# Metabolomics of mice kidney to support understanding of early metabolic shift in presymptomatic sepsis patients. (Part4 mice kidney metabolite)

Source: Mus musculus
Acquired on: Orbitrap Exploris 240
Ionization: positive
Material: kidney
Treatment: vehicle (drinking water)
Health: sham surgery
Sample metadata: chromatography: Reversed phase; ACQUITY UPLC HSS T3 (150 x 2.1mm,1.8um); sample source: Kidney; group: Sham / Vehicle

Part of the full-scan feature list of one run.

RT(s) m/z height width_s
300 385.129 1.1e6 3
300 568.977 4.2e5 3
300 131.070 3.7e5 3
300 154.086 3.0e5 3
300 86.096 3.7e6 2
300 290.171 8.9e5 3
300 225.121 5.4e5 3
301 246.145 1.4e6 3
301 222.112 1.0e6 12
301 268.127 4.3e5 3
301 467.267 3.1e5 3
302 247.111 2.9e6 3
302 70.065 9.8e5 3
302 432.209 6.2e5 3
302 257.113 8.5e5 5
302 632.842 7.7e5 3
302 422.230 5.3e5 3
302 476.199 4.9e5 3
302 359.265 3.5e5 3
302 436.272 2.8e5 3
303 370.209 3.0e6 3
303 556.284 1.2e6 3
303 471.220 9.9e5 3
303 387.272 7.8e5 3
303 515.192 6.6e5 2
303 359.240 3.7e5 3
304 529.225 3.6e6 2
304 153.066 1.3e6 3
304 575.125 7.7e5 3
304 138.043 4.8e5 3
304 460.288 4.0e5 3
304 369.013 3.7e5 3
304 417.246 2.2e6 3
304 310.176 1.6e6 7
304 307.044 1.3e6 4
304 442.769 7.2e5 3
304 388.256 5.3e5 3
304 375.235 3.2e5 3
304 599.090 2.9e5 3
304 416.005 2.8e5 2
305 217.118 6.5e5 3
305 201.123 5.2e5 3
305 419.178 4.0e5 3
305 316.187 3.6e5 3
306 388.154 2.6e6 3
306 307.122 2.2e6 3
306 223.118 1.1e6 16
306 274.176 3.0e5 3
306 466.241 1.8e6 3
306 342.166 6.1e5 3
306 286.679 3.9e5 2
306 269.113 3.2e5 3
306 374.240 2.9e5 3
306 572.352 2.9e5 2
306 411.235 2.9e5 3
307 284.099 1.0e6 3
307 152.057 9.1e5 3
307 420.230 4.8e5 2
307 284.166 4.5e5 3
307 488.236 3.6e5 3
307 306.081 3.0e5 2
308 189.123 1.3e6 3
308 284.124 6.8e5 3
308 302.135 6.5e5 3
308 342.127 5.8e5 3
308 331.198 4.1e5 3
308 320.145 3.5e5 3
308 471.220 3.0e5 3
308 331.234 3.0e5 3
308 86.096 3.9e6 3
308 225.121 7.7e5 3
308 430.230 6.2e5 3
309 151.096 3.2e6 3
309 89.060 1.1e6 3
309 280.129 9.4e5 3
309 409.220 8.9e5 3
309 353.552 4.2e5 3
309 485.236 3.7e5 3
309 246.145 3.5e5 3
309 529.825 3.3e5 3
309 344.674 3.3e5 3
309 173.078 3.2e5 3
310 394.225 4.1e5 3
310 241.118 2.9e5 3
310 296.124 2.9e5 3
310 533.293 5.4e5 3
311 499.288 1.2e6 3
311 90.055 6.2e5 3
311 276.155 5.5e5 3
311 444.261 3.5e5 3
311 114.055 3.2e5 3
311 298.137 3.2e5 4
312 487.299 1.7e6 3
312 253.118 1.4e6 3
312 243.183 7.4e5 3
312 668.373 5.0e5 3
312 519.278 4.1e5 3
312 485.359 3.5e5 3
312 345.213 3.3e5 3
312 271.092 3.2e5 3
312 400.201 2.2e6 3
312 99.044 4.5e5 3
312 799.395 3.4e5 3
312 308.159 3.3e5 3
313 118.086 1.0e6 14
313 244.191 8.2e5 3
313 359.240 6.9e5 3
313 262.645 3.0e5 3
314 310.140 1.3e6 3
314 556.309 1.2e6 3
314 208.133 1.2e6 5
314 373.185 9.1e5 3
314 555.252 6.7e5 3
314 366.685 3.7e5 3
314 276.144 3.3e5 5
314 486.304 2.8e5 3
314 86.096 2.4e6 3
314 72.081 1.4e6 2
314 211.105 1.2e6 3
314 488.283 5.3e5 3
315 424.199 5.7e5 3
315 549.617 4.6e5 3
315 560.306 4.2e5 3
316 212.103 3.1e5 3
316 241.116 2.5e6 3
316 201.123 9.0e5 3
316 553.298 4.7e5 3
316 283.129 4.6e5 3
316 260.160 4.2e5 3
316 365.222 3.8e5 3
316 357.213 3.5e5 3
317 455.748 3.7e6 3
317 462.269 1.3e6 3
318 260.197 1.6e6 3
318 285.156 1.3e6 3
318 464.235 1.2e6 3
318 245.100 4.9e5 19
318 578.628 3.3e5 3
318 240.102 3.0e5 3
319 235.111 1.5e6 3
319 253.118 1.0e6 3
319 118.086 1.0e6 4
319 346.197 7.0e5 3
319 239.137 1.2e6 3
319 132.102 1.1e6 3
319 533.236 1.0e6 3
319 365.128 7.1e5 3
319 580.349 6.5e5 3
319 402.246 5.6e5 3
319 387.235 5.4e5 3
319 488.282 5.1e5 4
320 72.081 9.5e5 2
320 302.196 8.9e5 3
320 192.138 8.2e5 5
320 328.198 3.9e5 3
320 262.165 3.2e5 3
321 285.083 3.1e6 3
321 307.065 2.6e6 3
321 323.039 4.7e5 3
321 235.658 1.6e6 3
321 201.123 7.3e5 3
321 470.309 6.1e5 3
321 311.124 4.3e5 3
321 293.113 3.6e5 3
321 373.256 3.1e5 3
321 297.108 3.1e5 3
322 352.198 1.7e6 3
322 294.145 1.0e6 3
322 279.134 6.6e5 3
322 321.706 4.6e5 3
322 362.211 4.6e5 3
322 581.252 4.3e5 3
322 267.643 4.2e5 3
322 391.712 3.1e5 3
323 239.132 1.3e6 3
323 477.257 8.5e5 3
323 441.251 7.2e5 3
323 421.193 5.5e5 3
323 276.180 4.2e5 3
323 373.220 3.1e5 3
323 183.076 1.1e6 3
323 136.062 9.8e5 3
323 331.234 8.7e5 3
323 303.145 8.1e5 3
323 591.656 4.2e5 3
323 225.073 3.5e5 3
323 424.741 3.2e5 4
324 294.181 3.5e6 3
324 150.055 1.4e6 3
324 397.172 9.6e5 3
324 230.139 9.4e5 3
324 424.212 5.9e5 3
324 375.235 5.9e5 3
324 182.081 3.8e5 3
325 485.359 1.8e6 3
325 633.321 6.8e5 3
325 411.745 5.1e5 3
325 514.262 3.7e5 3
325 655.302 3.2e5 3
325 510.939 3.1e5 3
